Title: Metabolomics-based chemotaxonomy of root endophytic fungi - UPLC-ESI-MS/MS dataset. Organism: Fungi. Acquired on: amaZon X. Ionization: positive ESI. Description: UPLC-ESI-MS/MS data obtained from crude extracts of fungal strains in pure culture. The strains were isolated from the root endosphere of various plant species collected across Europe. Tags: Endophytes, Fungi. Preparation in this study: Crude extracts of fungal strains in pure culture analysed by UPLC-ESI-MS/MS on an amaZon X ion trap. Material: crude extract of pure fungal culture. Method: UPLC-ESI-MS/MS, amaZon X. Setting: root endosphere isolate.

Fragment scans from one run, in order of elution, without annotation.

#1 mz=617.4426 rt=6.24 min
M/Z	547.0876	548.0839	549.0584	575.0451	576.0240	577.0386	589.0092
height	43	20	6	100	31	6	3

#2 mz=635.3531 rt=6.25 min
M/Z	301.0714	357.0938	533.0403	534.0070	535.0642	547.0682	548.0636	549.0446	557.0442	575.0331	576.0022	577.1473	589.0336	593.0462	594.0760	599.0463	617.0385	618.0638
height	3	5	100	34	5	22	13	3	4	53	23	4	4	19	4	7	26	6

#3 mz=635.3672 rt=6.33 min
M/Z	301.0576	315.0604	357.1104	491.0816	505.1069	515.1073	519.1222	531.0857	533.0698	534.0531	535.0486	547.0828	548.1218	549.0609	575.0482	576.0374	589.0868	593.0327	594.0334	599.0568	617.0337	617.9981
height	7	5	10	6	6	5	12	7	100	36	6	33	10	6	81	24	5	31	8	8	60	15

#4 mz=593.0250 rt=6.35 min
M/Z	301.0726	503.1231	507.0854	513.0281	514.0816	515.0756	516.0764	531.0751	532.1568	533.0908	534.0526	535.0630	536.0417	549.0597	550.1350	551.0613	557.1377	573.0927	574.0773	575.0981	576.0422	577.2188
height	7	8	8	8	5	21	9	46	15	93	65	24	6	17	10	19	8	100	37	82	24	18

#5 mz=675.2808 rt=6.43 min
M/Z	313.0271	323.0233	338.9865	341.0833	349.0562	569.0860	587.0828	597.0446	611.0326	613.1079	615.0209	615.9899	617.0206	629.0657	631.0572	632.0070	633.0316	633.2966	639.0290	656.0302	657.0024	658.0432
height	31	18	11	22	11	10	10	9	10	21	100	37	12	17	46	14	10	16	18	13	66	29

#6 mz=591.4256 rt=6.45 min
M/Z	288.0310	303.0634	491.1447	492.1208	503.0799	504.0508	513.1005	514.0965	515.0824	531.1157	532.0738	533.0637	534.0560	535.0574	549.0655	550.0912	551.1342	555.0655	572.0647	573.0600	574.0657	575.0910
height	5	12	6	6	6	4	17	9	10	36	10	58	99	22	20	6	5	9	9	100	32	19

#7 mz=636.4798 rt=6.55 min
M/Z	301.0355	317.0713	357.0996	359.0381	360.0388	491.0493	519.0738	531.0764	533.0638	534.0801	547.0807	548.0967	549.0435	557.0486	575.0066	576.0321	593.0038	599.0708	617.0142	618.0130	619.0194	621.3090
height	28	15	16	88	17	24	62	14	53	17	19	11	22	12	50	21	31	11	100	36	22	10

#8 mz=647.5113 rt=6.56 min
M/Z	314.0338	472.2950	500.2989	506.3198	517.0555	557.2875	558.2407	575.3151	576.3214	585.2760	588.0896	589.1541	601.3416	603.2469	604.2980	605.2993	611.2984	613.0700	616.0118	619.3324	629.2657	630.2913
height	5	8	8	5	44	26	6	14	5	17	5	7	18	100	32	16	12	5	10	15	93	32

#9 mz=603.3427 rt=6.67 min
M/Z	533.0825	534.0508	535.0771	543.0157	561.0173	561.9810	562.9822	585.0139	586.0609
height	100	38	8	5	62	19	3	7	3

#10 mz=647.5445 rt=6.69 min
M/Z	500.3136	506.3056	557.3525	558.3739	575.2750	576.2994	583.2821	585.3013	586.3315	601.3259	602.3531	603.2974	604.2540	605.2744	611.2980	612.2761	615.0486	619.3288	628.0507	629.3068	630.3118	631.2863
height	8	4	33	9	7	7	5	17	7	20	4	100	38	7	8	4	9	22	5	88	31	6

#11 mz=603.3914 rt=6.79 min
M/Z	533.0651	534.0231	535.0504	543.0067	560.9933	562.0322
height	100	53	10	3	77	16

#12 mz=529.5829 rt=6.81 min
M/Z	285.0320	301.0002	319.0241	441.2044	442.1966	443.1121	469.1328	471.0722	487.0863	488.0719	489.0796	510.2436	512.1094	513.1880
height	4	3	6	100	15	8	3	4	3	4	13	4	5	12

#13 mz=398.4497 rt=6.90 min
M/Z	126.1469	128.0114	129.1466	131.0532	133.0219	145.0808	155.0354	157.0870	159.0599	171.1465	183.0849	186.0784	197.1504	253.0919	326.3347	327.3129	328.1468	368.0892	380.3881	382.3009	383.1902	383.4305
height	71	26	34	36	44	29	33	70	29	24	67	78	27	100	44	95	49	55	46	43	28	58

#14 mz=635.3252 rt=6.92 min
M/Z	301.0333	303.0234	354.0656	513.1119	515.0665	529.0161	529.9984	533.0302	534.0532	547.0836	548.0568	557.0503	558.0457	571.0134	572.1687	575.0316	575.9666	593.0011	599.0310	600.0171	616.9891	618.0060
height	24	6	8	7	13	24	8	64	21	30	11	52	22	11	5	75	18	8	100	34	9	7

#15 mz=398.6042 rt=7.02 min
M/Z	126.1604	128.0596	142.0673	143.0971	157.1412	158.0802	159.1022	160.0472	169.0589	185.7735	187.1618	211.0633	237.2094	253.0894	254.2269	327.2656	328.3116	368.0738	369.1241	380.2891	381.0836	383.2258
height	15	29	30	41	62	22	35	15	15	22	19	17	17	54	15	100	33	62	14	28	16	59

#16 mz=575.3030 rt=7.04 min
M/Z	505.1007	506.0871	515.0360	516.0572	517.1155	527.0397	527.9965	529.0566	530.0015	531.0063	532.0606	533.0760	542.0016	543.0515	545.0393	546.0331	547.0416	548.0228	557.0410	558.0406	559.9922	561.0251
height	81	21	54	17	14	22	7	30	16	8	14	34	13	7	84	22	68	13	100	32	17	9

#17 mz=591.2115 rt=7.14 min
M/Z	513.1162	514.0781	531.0943	532.0768	533.0667	547.0254	548.0668	549.0680	573.0613	574.0403	575.0167
height	8	4	81	32	10	3	3	4	100	36	8

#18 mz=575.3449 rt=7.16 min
M/Z	441.1506	505.0537	514.0768	515.0416	516.0923	517.0441	518.0550	527.0349	529.0466	531.0645	532.0571	533.0702	534.0800	535.0566	541.9935	545.0729	546.0573	547.0486	556.0728	557.0294	558.0497	559.0486
height	18	40	20	52	25	63	15	20	25	20	67	51	23	64	22	42	22	25	22	100	47	72

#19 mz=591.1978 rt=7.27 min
M/Z	493.1093	505.0335	515.0886	519.0690	520.0769	529.0591	530.0438	531.0864	532.0525	533.0927	547.0746	548.0598	549.0577	550.0515	551.0938	561.1451	562.0614	571.0957	572.0753	573.0286	574.0531	575.0494
height	5	5	10	15	13	18	19	21	8	35	30	25	8	3	100	4	3	6	11	50	16	6

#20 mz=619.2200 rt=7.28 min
M/Z	503.0629	533.0576	545.0837	546.1205	573.0669	574.0783	575.0070	600.0630
height	4	3	11	3	100	34	4	4

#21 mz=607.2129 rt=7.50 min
M/Z	505.0766	506.0565	519.1081	520.0831	521.0532	529.0513	530.0470	537.0869	545.1063	547.0756	548.0689	549.0830	561.0755	562.1042	564.0446	565.0457	571.0435	579.0649	580.0481	589.0315	590.0415	591.0281
height	24	10	61	22	9	15	7	5	5	100	25	7	17	9	5	14	8	35	8	96	28	6

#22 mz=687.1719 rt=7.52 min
M/Z	322.9870	323.9483	355.0010	355.9772	445.0055	581.2128	583.0535	627.1027	643.2090	644.9958	645.8633	646.0503	650.9750	654.0436	667.1728	668.1651	669.0848	671.0399
height	5	3	100	13	6	3	5	5	7	5	3	3	5	3	4	17	11	5

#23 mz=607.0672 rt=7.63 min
M/Z	505.0150	506.0812	518.0645	519.1118	520.0895	521.0383	529.0892	538.0599	545.0488	546.0200	547.0618	548.0700	561.1366	562.0483	564.0690	565.0985	571.0546	575.0363	579.0393	587.9856	589.0266	590.0048
height	17	14	5	31	12	5	4	4	27	100	80	20	11	5	3	8	4	5	15	6	58	13

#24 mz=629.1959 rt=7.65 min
M/Z	541.0376	543.0828	551.0524	552.0625	558.1057	567.0131	568.0382	569.0345	570.0498	571.0494	582.0997	583.0100	585.1149	586.0834	587.0379	597.0095	601.0049	602.0038	610.0302	610.9994	612.0255	612.9835
height	15	23	21	15	18	34	49	60	27	24	15	17	19	39	18	25	55	26	18	100	54	28

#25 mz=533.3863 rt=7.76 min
M/Z	447.0975	455.0629	457.0660	460.0741	469.9733	473.0039	474.0457	475.0468	476.0170	488.0398	489.0582	490.0186	491.0464	500.0255	501.0010	503.0200	504.0743	505.0827	506.0665	515.0425	516.0270	517.9845
height	15	11	17	20	13	56	17	76	29	47	18	18	28	16	14	58	23	100	32	52	11	27

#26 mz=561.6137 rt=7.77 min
M/Z	517.0526	519.1025	543.1265	544.0678	545.0216	546.0483
height	7	5	43	11	100	6

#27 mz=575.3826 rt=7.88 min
M/Z	504.0665	505.0236	512.0367	513.0487	514.0337	515.0781	516.0664	517.0345	518.0590	529.0471	530.0233	532.0299	533.0127	542.0242	542.9753	545.0806	547.0652	548.0288	557.0263	558.0574	560.0083	561.0535
height	20	32	27	21	23	50	24	54	31	52	21	38	42	35	17	15	100	20	100	40	44	17

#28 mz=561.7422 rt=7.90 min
M/Z	485.0567	501.0727	502.1105	503.0643	517.0825	518.0421	519.0332	520.0151	521.0176	534.0548	542.1055	543.0496	544.0897	545.0254	546.0081
height	3	6	3	10	10	12	97	24	9	4	6	43	18	100	18

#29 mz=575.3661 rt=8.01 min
M/Z	184.1321	341.1622	505.0816	512.0709	514.0246	515.0215	516.0286	517.0414	518.0303	529.0554	530.0812	532.0188	533.0368	534.0669	542.0081	543.0248	545.0316	547.0521	548.1052	557.0109	558.0156	560.0519
height	17	18	13	9	10	22	13	23	12	24	8	17	31	9	15	9	100	27	10	39	13	18

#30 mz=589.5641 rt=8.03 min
M/Z	341.0101	501.0085	501.9742	503.0579	519.0468	520.0975	527.1143	529.0704	530.0585	531.0439	543.0334	545.0864	546.0050	547.0317	548.0097	548.9761	555.0514	561.0668	570.0854	571.0139	571.9937	573.0450
height	13	13	13	29	93	25	10	25	26	73	12	18	14	56	13	21	11	28	28	100	24	42

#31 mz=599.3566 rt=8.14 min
M/Z	529.0410	530.0457	556.0418	557.0077	558.0282	559.0295
height	52	15	31	100	26	5

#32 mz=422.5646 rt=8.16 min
M/Z	229.0779	247.0473	251.0915	257.0321	258.0619	376.0822	377.1425
height	18	6	3	100	17	7	3

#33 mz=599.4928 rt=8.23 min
M/Z	529.0643	530.0817	531.0588	541.0651	555.0858	556.0222	557.0210	558.0300	559.0692	581.0800	582.0978	583.0423
height	50	15	5	100	5	36	100	33	43	4	4	24

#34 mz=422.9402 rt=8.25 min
M/Z	166.0387	195.0854	195.9902	229.0847	230.0737	238.9617	248.0943	251.0712	252.1986	257.0077	258.0482	295.0735	296.9928	351.1122	369.0867	376.1003	380.0009	402.9608	404.0960	405.1872	405.9039	420.8969
height	9	14	4	17	4	4	4	14	4	100	14	9	5	9	6	10	3	4	5	6	7	3

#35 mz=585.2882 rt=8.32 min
M/Z	529.1215	539.0912	541.1651	542.0537	543.1238	557.1436	558.0972	567.0580	568.0337	569.0320
height	5	5	5	7	3	57	16	100	46	9

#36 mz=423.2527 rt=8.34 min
M/Z	195.0240	229.0853	229.8854	247.0972	251.1620	257.0240	258.0594	287.9905	289.1052	308.2094	323.0212	324.3372	339.1700	365.1492	378.2216	379.3655	394.1719	395.1579	405.3435	407.2817	414.8655	415.8036
height	13	11	12	16	40	100	16	7	12	8	9	37	7	16	12	7	7	12	16	16	7	10

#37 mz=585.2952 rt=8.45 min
M/Z	511.1506	515.0693	516.0635	529.0924	539.0773	540.1089	541.1057	542.0864	543.0675	544.1392	556.1520	557.1194	558.0503	559.0554	567.0475	568.0319	570.0049
height	3	10	3	7	9	3	10	9	5	3	4	100	33	6	17	6	3

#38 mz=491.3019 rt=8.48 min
M/Z	363.1494	413.0082	414.0777	422.0523	429.0135	432.0197	433.0848	444.0436	445.0544	446.0430	447.0059	448.0650	448.9630	458.0832	461.0123	462.0418	463.0396	473.0977	474.0887	475.0089	476.0165	476.9811
height	11	10	17	15	17	11	10	50	28	13	93	33	20	16	32	74	41	100	43	13	78	23

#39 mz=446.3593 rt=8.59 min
M/Z	175.1186	216.0251	242.0701	259.9966	268.1361	272.0853	298.0570	308.2061	320.1000	322.2214	336.1077	342.2088	366.1538	384.1841	385.1916	398.2587	410.1283	415.1942	427.3162	428.2320	429.2316	430.1885
height	43	14	7	14	13	37	10	7	12	9	15	8	7	42	13	6	6	8	19	100	25	5

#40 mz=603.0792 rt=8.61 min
M/Z	529.0945	533.0272	541.0039	542.0564	543.0813	544.0539	553.0294	554.0360	559.0800	560.0721	561.0632	562.9541	570.0328	571.0204	572.0051	573.0671	575.0059	583.0717	584.0524	585.0523	586.0521	601.2273
height	3	4	4	4	7	4	9	5	14	10	9	11	5	12	4	5	6	9	9	100	28	7

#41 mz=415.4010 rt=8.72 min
M/Z	117.1145	119.1008	120.1112	127.0470	133.0034	145.0499	150.9768	247.0055	259.0508	271.1341	277.0768	279.0501	295.0245	395.2691	397.0925	398.1909
height	3	100	9	5	12	5	4	8	5	6	10	7	21	4	16	5

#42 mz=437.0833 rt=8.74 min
M/Z	256.1099	257.0193	271.0261	272.0732	303.0567	404.0972	405.1866	407.0879	417.2174	418.2553
height	3	12	100	20	19	16	6	4	10	4

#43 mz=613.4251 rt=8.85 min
M/Z	301.0342	527.1093	542.0013	543.0665	553.0087	554.0548	555.0665	569.0768	570.1458	571.0624	572.0673	573.0970	583.0247	594.0951	595.0013	596.0948	597.0477
height	15	8	5	9	7	4	17	4	13	100	40	12	3	8	8	5	8

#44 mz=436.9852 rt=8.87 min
M/Z	161.0942	180.1007	229.0396	247.1991	256.0184	257.0599	258.0243	259.0978	271.0111	272.0466	303.0109	319.2405	331.3356	347.2717	362.0623	375.1702	381.1213	391.1914	414.7988	417.2100	419.3358	420.1609
height	5	7	12	5	16	100	15	7	27	8	19	4	6	4	4	10	6	6	6	12	11	18

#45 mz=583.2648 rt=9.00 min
M/Z	509.0701	522.0439	523.0574	524.1012	526.0300	533.0374	534.0889	535.0673	536.0156	537.0471	540.0547	541.0844	542.0691	548.0579	550.0211	551.0076	552.0564	553.0063	565.0449	566.0284	567.0396	567.9950
height	8	5	11	8	8	4	4	8	4	7	7	50	14	5	10	23	7	15	100	51	15	11

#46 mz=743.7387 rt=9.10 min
M/Z	367.0482	394.0991	395.1173	509.1367	511.1640	513.2319	525.1766	537.1724	539.2186	540.1963	541.1812	551.1694	553.1818	567.2593	569.2103	570.1993	683.2992	695.2585	713.3430	714.3523	715.3417	725.3595
height	6	7	15	9	10	8	6	7	45	13	10	15	6	13	71	20	10	7	100	30	10	13

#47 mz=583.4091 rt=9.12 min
M/Z	419.9249	525.0466	538.0332	539.0591	541.0487	550.9973	553.0858	554.0795	557.0607	564.1190	565.0350	566.0124	567.0127
height	4	4	4	3	9	3	6	5	100	4	22	10	12

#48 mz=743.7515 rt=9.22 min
M/Z	335.0117	365.0090	367.0315	395.1042	509.1872	513.1638	537.2500	539.2237	540.1748	541.1390	551.1873	553.1252	567.1705	569.1919	570.2698	620.1676	683.2791	695.2554	713.3236	714.3223	715.4312	725.3770
height	8	11	7	12	6	12	7	39	11	16	23	7	12	65	14	10	13	7	100	46	9	12

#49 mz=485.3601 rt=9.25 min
M/Z	175.1689	183.0779	293.9636	322.9905	324.0750	360.1499	379.1154	385.9943	388.1540	389.1469	399.0866	424.1905	425.1093	439.1498	443.0761	452.0816	455.1335	461.7348	466.2274	467.1378	468.1463	469.1884
height	8	6	5	100	14	6	5	5	5	7	5	6	6	5	6	7	5	5	12	11	20	5

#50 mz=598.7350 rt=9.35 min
M/Z	539.0469	539.9987	554.1379	555.0906	556.0913	557.0591	558.0403	580.9916	582.0153
height	16	4	15	100	33	43	12	16	5

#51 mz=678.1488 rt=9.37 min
M/Z	346.1305	607.9653	608.9890	614.0135	616.9785	618.0294	618.9957	634.9412	636.0125	636.9315	637.8774	641.9102	642.9610	644.9635	650.0242	650.8964	658.1757	658.9457	659.9627	661.0068	661.9410	675.9531
height	4	18	5	4	3	3	4	12	19	10	4	11	7	5	15	6	8	5	100	55	10	14

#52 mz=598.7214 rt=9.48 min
M/Z	311.0788	529.0300	537.0636	538.0824	539.0267	540.0067	553.0846	554.0531	555.0920	556.0645	557.0331	558.0594	565.0495	565.9727	567.0219	569.0270	571.0542	579.0632	580.0415	581.0382	582.0388	597.0086
height	11	9	14	6	36	17	6	14	87	44	100	35	42	14	12	11	11	79	39	76	20	6

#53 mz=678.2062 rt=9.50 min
M/Z	469.0085	595.0572	637.0646	638.0269	641.2422	658.1634	659.3895	660.3652	661.2802	662.2968
height	4	3	23	3	3	5	100	46	20	3

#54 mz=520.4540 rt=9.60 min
M/Z	184.0551	185.0621	502.3130	503.3002	504.2777
height	100	5	82	25	4

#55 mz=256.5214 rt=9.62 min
M/Z	111.0733	113.0795	115.1471	116.1151	122.8685	127.1097	168.0175	195.8428	199.1468	206.9287	213.1148	214.1458	219.1268	237.1505
height	38	6	33	41	25	21	7	21	33	32	95	14	41	100

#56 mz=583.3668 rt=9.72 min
M/Z	523.0986	524.0771	525.1244	535.0574	535.9965	537.0674	541.0706	542.0170	547.0972	548.0483	550.0144	551.0147	552.0447	552.9966	554.0311	555.0710	556.0121	565.0275	566.0145	567.0412	568.0262	569.0514
height	14	7	4	12	6	6	39	11	7	4	5	17	8	23	10	30	8	100	44	8	36	4

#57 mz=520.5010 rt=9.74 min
M/Z	184.0503	365.1086	451.0823	452.0652	502.3008	503.3008	504.2328
height	45	7	4	3	100	36	4

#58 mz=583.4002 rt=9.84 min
M/Z	523.0481	524.0211	526.0403	532.0527	541.0688	542.0491	543.0368	550.0502	565.0327	566.0070	567.0776
height	10	6	5	4	100	39	9	4	56	16	5

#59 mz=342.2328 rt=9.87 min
M/Z	120.1154	155.1145	156.1443	186.2212	187.2228	202.1370	213.1249	228.1937	230.0841	288.0998	296.2230	323.2126	324.1471
height	3	66	7	100	15	8	6	3	6	4	14	5	3

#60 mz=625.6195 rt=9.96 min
M/Z	263.0339	299.1981	312.9996	348.0958	349.1351	350.0915	351.0909	393.1152	394.0833	419.1904	420.1730	421.1471	469.1197	470.1412	583.0251	597.1783	606.0328	606.2505	607.0300	608.0470	609.0258	611.9521
height	7	10	7	5	65	12	11	43	5	100	23	11	35	13	7	5	5	5	19	14	8	5
